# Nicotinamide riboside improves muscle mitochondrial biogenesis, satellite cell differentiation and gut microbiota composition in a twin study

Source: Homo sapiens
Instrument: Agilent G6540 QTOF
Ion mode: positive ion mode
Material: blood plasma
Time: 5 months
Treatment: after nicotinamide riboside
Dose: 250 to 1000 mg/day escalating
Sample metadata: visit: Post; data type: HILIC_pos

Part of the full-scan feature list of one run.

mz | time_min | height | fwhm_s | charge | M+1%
321.243 | 0.49 | 1.2e3 | 3 | - | -
255.159 | 0.49 | 1.1e3 | 5 | - | -
688.520 | 0.49 | 1.1e3 | 3 | - | -
375.215 | 0.49 | 9.1e2 | 5 | - | -
699.354 | 0.50 | 1.5e3 | 2 | - | -
377.326 | 0.50 | 1.3e3 | 15 | - | -
810.411 | 0.50 | 1.1e3 | 4 | - | -
370.260 | 0.50 | 1.0e3 | 3 | - | -
566.283 | 0.51 | 1.7e3 | 2 | - | -
882.433 | 0.51 | 1.3e3 | 4 | 1 | 54
373.199 | 0.51 | 1.3e3 | 5 | - | -
766.388 | 0.51 | 1.2e3 | 4 | - | -
506.260 | 0.51 | 1.1e3 | 2 | - | -
754.382 | 0.52 | 1.6e3 | 5 | - | -
638.334 | 0.52 | 1.5e3 | 3 | - | -
494.259 | 0.52 | 1.4e3 | 4 | - | -
940.471 | 0.52 | 1.4e3 | 3 | - | -
710.358 | 0.52 | 1.2e3 | 2 | - | -
666.335 | 0.53 | 2.0e3 | 2 | - | -
473.325 | 0.53 | 1.9e3 | 3 | - | -
898.458 | 0.53 | 1.7e3 | 4 | - | -
433.330 | 0.53 | 1.7e3 | 4 | - | -
968.472 | 0.53 | 1.7e3 | 3 | - | -
768.396 | 0.53 | 1.5e3 | 4 | - | -
428.336 | 0.53 | 1.5e3 | 10 | - | -
838.407 | 0.53 | 1.3e3 | 3 | - | -
181.133 | 0.53 | 1.1e3 | 10 | - | -
1070.537 | 0.53 | 1.0e3 | 3 | - | -
148.112 | 0.53 | 8.8e2 | 12 | - | -
796.396 | 0.54 | 2.0e3 | 3 | 1 | 49
475.218 | 0.54 | 1.9e3 | 2 | - | -
440.408 | 0.54 | 1.9e3 | 2 | - | -
926.459 | 0.54 | 1.7e3 | 5 | 1 | 55
489.233 | 0.54 | 1.6e3 | 2 | - | -
347.125 | 0.54 | 1.6e3 | 2 | - | -
970.485 | 0.54 | 1.4e3 | 4 | - | -
896.449 | 0.54 | 1.4e3 | 3 | - | -
884.447 | 0.54 | 1.3e3 | 4 | - | -
447.311 | 0.54 | 1.3e3 | 4 | - | -
1200.597 | 0.54 | 1.1e3 | 4 | - | -
239.148 | 0.54 | 1.1e3 | 9 | - | -
319.135 | 0.54 | 1.0e3 | 2 | - | -
1013.496 | 0.54 | 9.0e2 | 3 | - | -
510.260 | 0.54 | 8.9e2 | 4 | - | -
242.222 | 0.54 | 8.0e2 | 8 | - | -
1026.512 | 0.54 | 7.5e2 | 3 | - | -
841.423 | 0.54 | 6.5e2 | 6 | - | -
193.143 | 0.55 | 2.0e3 | 4 | - | -
1028.527 | 0.55 | 1.8e3 | 3 | - | -
257.222 | 0.55 | 1.7e3 | 6 | - | -
243.288 | 0.55 | 1.3e3 | 12 | - | -
1014.507 | 0.55 | 1.2e3 | 5 | 1 | 61
199.130 | 0.55 | 1.1e3 | 13 | - | -
826.409 | 0.55 | 9.0e2 | 2 | - | -
825.417 | 0.55 | 8.6e2 | 6 | - | -
1330.664 | 0.55 | 8.0e2 | 4 | - | -
591.315 | 0.56 | 1.9e3 | 6 | - | -
1158.586 | 0.56 | 1.2e3 | 3 | 1 | 60
1056.520 | 0.56 | 1.2e3 | 4 | - | -
239.081 | 0.56 | 1.1e3 | 6 | - | -
1100.545 | 0.56 | 1.0e3 | 4 | - | -
1144.573 | 0.56 | 1.0e3 | 3 | - | -
408.333 | 0.56 | 9.7e2 | 2 | - | -
203.065 | 0.56 | 9.5e2 | 11 | - | -
784.397 | 0.56 | 8.6e2 | 3 | - | -
309.297 | 0.56 | 8.3e2 | 6 | - | -
169.134 | 0.56 | 7.5e2 | 5 | - | -
530.282 | 0.57 | 1.6e3 | 6 | - | -
642.332 | 0.57 | 9.1e2 | 4 | - | -
986.513 | 0.57 | 9.0e2 | 2 | - | -
557.445 | 0.57 | 8.8e2 | 10 | - | -
356.193 | 0.57 | 8.0e2 | 3 | - | -
605.280 | 0.57 | 7.6e2 | 2 | - | -
956.470 | 0.57 | 6.7e2 | 2 | - | -
1288.647 | 0.57 | 6.3e2 | 4 | - | -
213.195 | 0.57 | 6.1e2 | 9 | - | -
146.117 | 0.57 | 5.3e2 | 4 | - | -
351.216 | 0.58 | 1.5e3 | 9 | - | -
123.098 | 0.58 | 1.4e3 | 12 | - | -
285.298 | 0.58 | 1.0e3 | 9 | - | -
346.129 | 0.58 | 9.9e2 | 5 | - | -
117.101 | 0.58 | 8.6e2 | 9 | - | -
337.142 | 0.58 | 8.3e2 | 10 | - | -
1116.572 | 0.58 | 7.8e2 | 3 | - | -
1086.535 | 0.58 | 6.6e2 | 5 | - | -
914.462 | 0.58 | 6.2e2 | 7 | - | -
615.245 | 0.59 | 1.9e3 | 3 | 1 | 39
478.198 | 0.59 | 1.8e3 | 2 | - | -
451.426 | 0.59 | 1.3e3 | 3 | - | -
532.296 | 0.59 | 1.2e3 | 2 | - | -
155.118 | 0.59 | 9.4e2 | 4 | - | -
1418.707 | 0.59 | 6.4e2 | 4 | - | -
1143.560 | 0.59 | 5.4e2 | 5 | - | -
347.315 | 0.59 | 4.8e2 | 5 | - | -
581.238 | 0.60 | 1.4e3 | 2 | - | -
162.127 | 0.60 | 1.2e3 | 11 | - | -
1013.507 | 0.60 | 6.4e2 | 2 | - | -
998.489 | 0.60 | 5.3e2 | 3 | - | -
290.284 | 0.60 | 4.0e2 | 5 | - | -
500.279 | 0.61 | 1.8e3 | 3 | - | -
140.107 | 0.61 | 1.2e3 | 3 | - | -
201.160 | 0.61 | 1.2e3 | 3 | - | -
442.231 | 0.61 | 9.2e2 | 3 | - | -
615.487 | 0.61 | 8.5e2 | 7 | - | -
262.253 | 0.61 | 8.0e2 | 8 | - | -
157.133 | 0.61 | 6.7e2 | 6 | - | -
559.448 | 0.61 | 5.6e2 | 6 | - | -
143.117 | 0.62 | 1.6e3 | 10 | - | -
372.223 | 0.62 | 1.3e3 | 2 | - | -
168.102 | 0.62 | 6.4e2 | 3 | - | -
153.137 | 0.62 | 5.3e2 | 5 | - | -
679.508 | 0.62 | 5.2e2 | 8 | - | -
156.139 | 0.62 | 4.5e2 | 5 | - | -
1058.530 | 0.62 | 4.3e2 | 3 | - | -
647.234 | 0.63 | 9.6e2 | 7 | - | -
168.123 | 0.63 | 9.2e2 | 6 | - | -
631.240 | 0.63 | 8.9e2 | 2 | - | -
694.491 | 0.63 | 7.2e2 | 3 | - | -
316.321 | 0.63 | 6.9e2 | 10 | - | -
188.129 | 0.63 | 6.4e2 | 4 | - | -
659.517 | 0.63 | 5.7e2 | 4 | - | -
226.159 | 0.64 | 1.8e3 | 12 | - | -
336.321 | 0.64 | 1.5e3 | 4 | - | -
299.140 | 0.64 | 1.3e3 | 2 | - | -
283.176 | 0.64 | 5.2e2 | 5 | - | -
184.206 | 0.65 | 2.0e3 | 3 | - | -
169.097 | 0.65 | 2.0e3 | 4 | - | -
902.699 | 0.65 | 1.8e3 | 2 | - | -
599.249 | 0.65 | 1.3e3 | 5 | - | -
194.118 | 0.65 | 1.3e3 | 4 | - | -
178.159 | 0.65 | 1.2e3 | 3 | - | -
409.372 | 0.65 | 8.9e2 | 10 | - | -
366.372 | 0.65 | 6.9e2 | 7 | - | -
154.086 | 0.65 | 6.7e2 | 4 | - | -
206.192 | 0.65 | 5.7e2 | 4 | - | -
538.537 | 0.65 | 5.7e2 | 5 | - | -
956.473 | 0.65 | 4.1e2 | 2 | - | -
164.144 | 0.65 | 3.9e2 | 3 | - | -
300.290 | 0.67 | 1.7e3 | 3 | - | -
422.326 | 0.70 | 1.5e3 | 3 | - | -
322.182 | 0.70 | 1.5e3 | 3 | - | -
166.063 | 0.70 | 1.1e3 | 3 | - | -
496.341 | 0.70 | 8.3e2 | 9 | - | -
1581.136 | 0.71 | 2.0e3 | 2 | 1 | 126
272.259 | 0.71 | 1.9e3 | 2 | - | -
564.358 | 0.71 | 1.7e3 | 2 | - | -
1499.121 | 0.71 | 7.0e2 | 4 | - | -
850.594 | 0.72 | 1.2e3 | 4 | 1 | 59
874.572 | 0.72 | 1.2e3 | 12 | - | -
836.544 | 0.73 | 1.9e3 | 6 | 1 | 70
464.386 | 0.73 | 1.6e3 | 2 | - | -
860.599 | 0.73 | 1.6e3 | 7 | 1 | 46
1484.102 | 0.73 | 1.5e3 | 2 | - | -
866.587 | 0.73 | 1.4e3 | 4 | 1 | 60
1482.087 | 0.73 | 1.3e3 | 2 | 1 | 75
89.060 | 0.73 | 6.4e2 | 4 | - | -
142.159 | 0.74 | 2.1e3 | 2 | - | -
848.562 | 0.74 | 1.9e3 | 4 | 1 | 40
172.134 | 0.74 | 1.9e3 | 2 | - | -
206.140 | 0.74 | 1.1e3 | 3 | - | -
864.572 | 0.74 | 9.6e2 | 3 | - | -
213.144 | 0.74 | 5.3e2 | 7 | - | -
139.124 | 0.75 | 2.0e3 | 15 | - | -
1523.090 | 0.75 | 1.3e3 | 3 | 1 | 123
844.529 | 0.75 | 1.2e3 | 10 | 1 | 65
453.397 | 0.75 | 1.1e3 | 7 | - | -
213.099 | 0.75 | 9.7e2 | 5 | - | -
700.525 | 0.76 | 2.1e3 | 3 | 1 | 40
331.093 | 0.76 | 1.3e3 | 3 | - | -
123.116 | 0.76 | 1.1e3 | 3 | - | -
719.574 | 0.76 | 8.3e2 | 4 | - | -
875.573 | 0.76 | 6.6e2 | 4 | - | -
826.521 | 0.76 | 6.3e2 | 9 | - | -
824.646 | 0.76 | 6.1e2 | 4 | - | -
1500.106 | 0.76 | 5.9e2 | 4 | 1 | 82
132.102 | 0.77 | 1.8e3 | 38 | - | -
738.511 | 0.77 | 1.4e3 | 4 | - | -
226.179 | 0.77 | 9.9e2 | 17 | - | -
1498.085 | 0.77 | 6.7e2 | 5 | - | -
585.476 | 0.77 | 6.2e2 | 18 | - | -
718.549 | 0.78 | 1.5e3 | 4 | - | -
227.174 | 0.78 | 1.1e3 | 4 | - | -
852.538 | 0.78 | 1.1e3 | 9 | 1 | 51
150.128 | 0.78 | 9.3e2 | 12 | - | -
862.541 | 0.78 | 6.5e2 | 12 | - | -
440.383 | 0.78 | 6.4e2 | 9 | - | -
378.327 | 0.78 | 6.1e2 | 13 | - | -
316.321 | 0.78 | 5.4e2 | 3 | - | -
319.284 | 0.78 | 5.0e2 | 4 | - | -
200.165 | 0.78 | 4.5e2 | 4 | - | -
880.571 | 0.78 | 4.5e2 | 7 | - | -
441.790 | 0.79 | 1.4e3 | 6 | 2 | 63
341.251 | 0.79 | 1.3e3 | 4 | - | -
114.055 | 0.79 | 1.3e3 | 12 | - | -
164.074 | 0.79 | 1.0e3 | 4 | - | -
688.454 | 0.79 | 9.9e2 | 4 | - | -
882.579 | 0.79 | 9.7e2 | 7 | - | -
351.329 | 0.79 | 8.2e2 | 19 | - | -
391.341 | 0.79 | 6.7e2 | 25 | - | -
364.248 | 0.80 | 7.6e2 | 3 | - | -
428.380 | 0.80 | 6.1e2 | 25 | - | -
234.223 | 0.80 | 5.7e2 | 6 | - | -
714.506 | 0.80 | 4.4e2 | 4 | - | -
244.191 | 0.81 | 1.9e3 | 17 | - | -
212.144 | 0.81 | 1.8e3 | 15 | - | -
924.015 | 0.81 | 1.3e3 | 18 | - | -
363.311 | 0.81 | 8.3e2 | 22 | - | -
616.251 | 0.81 | 7.6e2 | 6 | 1 | 53
213.102 | 0.81 | 6.9e2 | 4 | - | -
257.175 | 0.82 | 1.2e3 | 2 | - | -
636.424 | 0.82 | 9.4e2 | 6 | - | -
266.222 | 0.82 | 9.0e2 | 15 | - | -
728.552 | 0.82 | 6.3e2 | 4 | - | -
659.511 | 0.82 | 5.6e2 | 16 | - | -
601.473 | 0.82 | 4.6e2 | 18 | - | -
386.291 | 0.83 | 1.7e3 | 4 | - | -
86.060 | 0.83 | 1.1e3 | 2 | - | -
633.255 | 0.83 | 1.0e3 | 5 | - | -
682.362 | 0.83 | 1.0e3 | 5 | - | -
207.076 | 0.83 | 8.6e2 | 3 | - | -
322.284 | 0.83 | 8.4e2 | 7 | - | -
146.061 | 0.83 | 8.2e2 | 3 | - | -
282.280 | 0.83 | 7.6e2 | 16 | - | -
128.071 | 0.83 | 6.6e2 | 5 | - | -
234.222 | 0.83 | 6.0e2 | 39 | - | -
372.275 | 0.83 | 6.0e2 | 5 | - | -
243.207 | 0.83 | 5.5e2 | 7 | - | -
490.352 | 0.84 | 1.9e3 | 4 | - | -
515.412 | 0.84 | 1.1e3 | 19 | - | -
738.503 | 0.84 | 7.6e2 | 5 | - | -
874.579 | 0.84 | 7.2e2 | 9 | - | -
634.257 | 0.84 | 7.1e2 | 4 | - | -
162.128 | 0.84 | 6.0e2 | 20 | - | -
717.536 | 0.84 | 5.4e2 | 6 | - | -
216.195 | 0.84 | 5.4e2 | 7 | - | -
213.197 | 0.84 | 5.4e2 | 9 | - | -
128.109 | 0.84 | 5.1e2 | 4 | - | -
170.153 | 0.84 | 4.8e2 | 6 | - | -
422.348 | 0.84 | 4.8e2 | 4 | - | -
155.118 | 0.84 | 4.6e2 | 4 | - | -
308.295 | 0.86 | 2.0e3 | 20 | - | -
399.356 | 0.86 | 1.3e3 | 4 | - | -
249.134 | 0.86 | 1.2e3 | 2 | - | -
470.385 | 0.86 | 5.8e2 | 5 | - | -
347.315 | 0.86 | 5.3e2 | 29 | - | -
223.118 | 0.87 | 2.1e3 | 2 | - | -
172.133 | 0.87 | 1.9e3 | 4 | - | -
181.134 | 0.87 | 8.5e2 | 10 | - | -
127.087 | 0.87 | 5.0e2 | 5 | - | -
649.250 | 0.87 | 4.0e2 | 4 | - | -
288.290 | 0.88 | 1.8e3 | 12 | - | -
138.091 | 0.88 | 1.8e3 | 4 | - | -
116.071 | 0.88 | 1.7e3 | 4 | - | -
439.382 | 0.88 | 1.5e3 | 24 | - | -
377.327 | 0.88 | 1.3e3 | 46 | - | -
870.547 | 0.88 | 1.2e3 | 14 | 1 | 50
229.198 | 0.88 | 9.8e2 | 15 | - | -
466.353 | 0.88 | 8.7e2 | 3 | - | -
384.274 | 0.88 | 7.6e2 | 4 | - | -
1358.825 | 0.88 | 7.0e2 | 3 | 1 | 90
462.319 | 0.88 | 6.5e2 | 9 | - | -
157.170 | 0.88 | 4.6e2 | 4 | - | -
444.367 | 0.89 | 1.3e3 | 4 | - | -
227.176 | 0.89 | 1.3e3 | 3 | - | -
428.338 | 0.89 | 1.1e3 | 17 | - | -
242.221 | 0.89 | 8.6e2 | 8 | - | -
873.565 | 0.89 | 8.4e2 | 9 | - | -
195.148 | 0.89 | 7.5e2 | 12 | - | -
172.097 | 0.89 | 6.8e2 | 9 | - | -
145.985 | 0.89 | 6.8e2 | 13 | - | -
600.256 | 0.89 | 5.8e2 | 5 | - | -
195.184 | 0.89 | 5.7e2 | 7 | - | -
346.223 | 0.90 | 2.1e3 | 3 | - | -
96.044 | 0.90 | 2.1e3 | 2 | - | -
435.231 | 0.90 | 8.5e2 | 4 | - | -
497.424 | 0.90 | 7.6e2 | 18 | - | -
356.243 | 0.90 | 7.3e2 | 7 | - | -
385.349 | 0.90 | 6.5e2 | 15 | - | -
364.142 | 0.90 | 6.1e2 | 13 | - | -
516.417 | 0.90 | 4.9e2 | 12 | - | -
311.314 | 0.91 | 1.4e3 | 37 | - | -
440.339 | 0.91 | 1.3e3 | 4 | - | -
299.139 | 0.91 | 1.2e3 | 5 | - | -
301.118 | 0.91 | 9.5e2 | 16 | - | -
825.682 | 0.91 | 6.8e2 | 4 | 1 | 49
734.620 | 0.91 | 6.7e2 | 4 | - | -
828.701 | 0.91 | 6.4e2 | 6 | - | -
218.078 | 0.91 | 6.3e2 | 14 | - | -
831.635 | 0.91 | 5.6e2 | 5 | - | -
498.397 | 0.91 | 4.9e2 | 4 | - | -
453.343 | 0.92 | 1.0e3 | 5 | - | -
833.651 | 0.92 | 9.5e2 | 7 | - | -
243.134 | 0.92 | 9.2e2 | 16 | - | -
340.351 | 0.92 | 8.3e2 | 13 | - | -
837.544 | 0.92 | 7.9e2 | 4 | - | -
456.332 | 0.92 | 7.8e2 | 4 | - | -
835.665 | 0.92 | 7.7e2 | 6 | - | -
849.625 | 0.92 | 6.9e2 | 5 | - | -
851.643 | 0.92 | 4.2e2 | 3 | - | -
620.392 | 0.92 | 4.0e2 | 4 | - | -
622.404 | 0.93 | 6.6e2 | 6 | - | -
210.159 | 0.93 | 6.5e2 | 10 | - | -
315.133 | 0.93 | 6.1e2 | 4 | - | -
122.055 | 0.93 | 5.8e2 | 16 | - | -
738.353 | 0.93 | 5.2e2 | 2 | - | -
888.555 | 0.93 | 5.1e2 | 6 | - | -
710.206 | 0.93 | 4.8e2 | 14 | - | -
793.602 | 0.93 | 4.2e2 | 4 | - | -
773.649 | 0.94 | 2.0e3 | 5 | 1 | 32
771.634 | 0.94 | 1.7e3 | 5 | - | -
707.596 | 0.94 | 1.5e3 | 4 | - | -
779.604 | 0.94 | 1.2e3 | 6 | - | -
213.124 | 0.94 | 9.5e2 | 4 | - | -
409.372 | 0.94 | 8.6e2 | 26 | - | -
340.349 | 0.94 | 8.1e2 | 9 | - | -
170.127 | 0.94 | 7.4e2 | 5 | - | -
886.540 | 0.94 | 7.2e2 | 18 | 1 | 59
141.959 | 0.94 | 5.1e2 | 4 | - | -
811.604 | 0.95 | 2.1e3 | 5 | - | -
781.619 | 0.95 | 1.8e3 | 5 | - | -
827.695 | 0.95 | 1.0e3 | 4 | - | -
166.123 | 0.95 | 8.2e2 | 5 | - | -
496.173 | 0.95 | 7.6e2 | 2 | - | -
312.158 | 0.95 | 7.1e2 | 20 | - | -
122.081 | 0.95 | 6.8e2 | 6 | - | -
213.141 | 0.95 | 6.5e2 | 6 | - | -
182.985 | 0.95 | 6.4e2 | 12 | - | -
358.094 | 0.95 | 6.4e2 | 7 | - | -
354.339 | 0.95 | 6.1e2 | 5 | - | -
805.549 | 0.95 | 5.3e2 | 8 | - | -
778.591 | 0.95 | 4.7e2 | 7 | - | -
290.286 | 0.95 | 4.5e2 | 2 | - | -
755.606 | 0.96 | 1.9e3 | 6 | 1 | 62
192.138 | 0.96 | 1.9e3 | 11 | - | -
384.347 | 0.96 | 1.8e3 | 18 | - | -
172.134 | 0.96 | 1.6e3 | 3 | - | -
451.164 | 0.96 | 1.3e3 | 4 | - | -
537.536 | 0.96 | 1.1e3 | 18 | 1 | 47
454.374 | 0.96 | 6.9e2 | 12 | - | -
804.607 | 0.96 | 6.5e2 | 5 | - | -
326.196 | 0.96 | 5.4e2 | 4 | - | -
202.180 | 0.97 | 1.8e3 | 4 | - | -
745.618 | 0.97 | 1.7e3 | 6 | 1 | 46
677.559 | 0.97 | 1.6e3 | 5 | 1 | 53
743.603 | 0.97 | 1.3e3 | 5 | 1 | 70
337.143 | 0.97 | 1.2e3 | 13 | - | -
594.375 | 0.97 | 9.5e2 | 5 | - | -
372.273 | 0.97 | 4.9e2 | 22 | - | -
125.090 | 0.97 | 4.1e2 | 10 | - | -
330.228 | 0.98 | 1.7e3 | 2 | - | -
105.954 | 0.98 | 1.5e3 | 15 | - | -
336.319 | 0.98 | 1.3e3 | 19 | - | -
753.587 | 0.98 | 1.3e3 | 6 | 1 | 59
342.184 | 0.98 | 1.1e3 | 4 | - | -
239.147 | 0.98 | 8.7e2 | 4 | - | -
309.297 | 0.98 | 7.1e2 | 15 | - | -
333.300 | 0.98 | 6.9e2 | 18 | - | -
109.076 | 0.98 | 6.6e2 | 3 | - | -
193.144 | 0.98 | 6.2e2 | 5 | - | -
241.093 | 0.99 | 1.6e3 | 3 | - | -
751.573 | 0.99 | 1.0e3 | 6 | 1 | 72
565.566 | 0.99 | 8.8e2 | 17 | - | -
346.133 | 0.99 | 7.7e2 | 5 | - | -
615.487 | 0.99 | 7.1e2 | 32 | - | -
262.253 | 0.99 | 5.4e2 | 12 | - | -
244.263 | 0.99 | 4.2e2 | 9 | - | -
767.556 | 1.00 | 6.3e2 | 4 | - | -
440.384 | 1.00 | 6.1e2 | 10 | - | -
694.467 | 1.00 | 5.7e2 | 4 | - | -
243.207 | 1.00 | 5.6e2 | 24 | - | -
365.343 | 1.00 | 4.8e2 | 15 | - | -
366.371 | 1.00 | 3.7e2 | 8 | - | -
116.071 | 1.01 | 1.7e3 | 3 | - | -
245.096 | 1.01 | 1.4e3 | 2 | - | -
410.290 | 1.01 | 1.4e3 | 4 | - | -
240.232 | 1.01 | 1.1e3 | 4 | - | -
484.408 | 1.01 | 6.3e2 | 16 | - | -
100.112 | 1.01 | 6.1e2 | 4 | - | -
131.162 | 1.01 | 4.7e2 | 24 | - | -
127.086 | 1.01 | 4.3e2 | 6 | - | -
829.440 | 1.01 | 4.3e2 | 3 | - | -
144.138 | 1.02 | 1.8e3 | 3 | - | -
282.277 | 1.02 | 7.0e2 | 5 | - | -
1432.152 | 1.02 | 5.7e2 | 3 | 1 | 122
272.232 | 1.02 | 4.7e2 | 6 | - | -
649.530 | 1.02 | 4.0e2 | 4 | - | -
308.187 | 1.03 | 8.0e2 | 4 | - | -
173.165 | 1.03 | 6.5e2 | 4 | - | -
802.485 | 1.03 | 6.3e2 | 6 | 1 | 59
289.293 | 1.03 | 5.2e2 | 26 | - | -
819.485 | 1.03 | 4.3e2 | 3 | - | -
826.429 | 1.03 | 3.8e2 | 5 | - | -
384.275 | 1.04 | 1.8e3 | 3 | 1 | 31
1404.125 | 1.04 | 1.7e3 | 4 | 1 | 71
828.436 | 1.04 | 1.0e3 | 7 | - | -
102.066 | 1.04 | 9.9e2 | 3 | - | -
398.373 | 1.04 | 9.3e2 | 9 | - | -
513.817 | 1.04 | 7.6e2 | 8 | - | -
793.469 | 1.04 | 7.0e2 | 6 | 1 | 64
830.436 | 1.04 | 6.7e2 | 7 | - | -
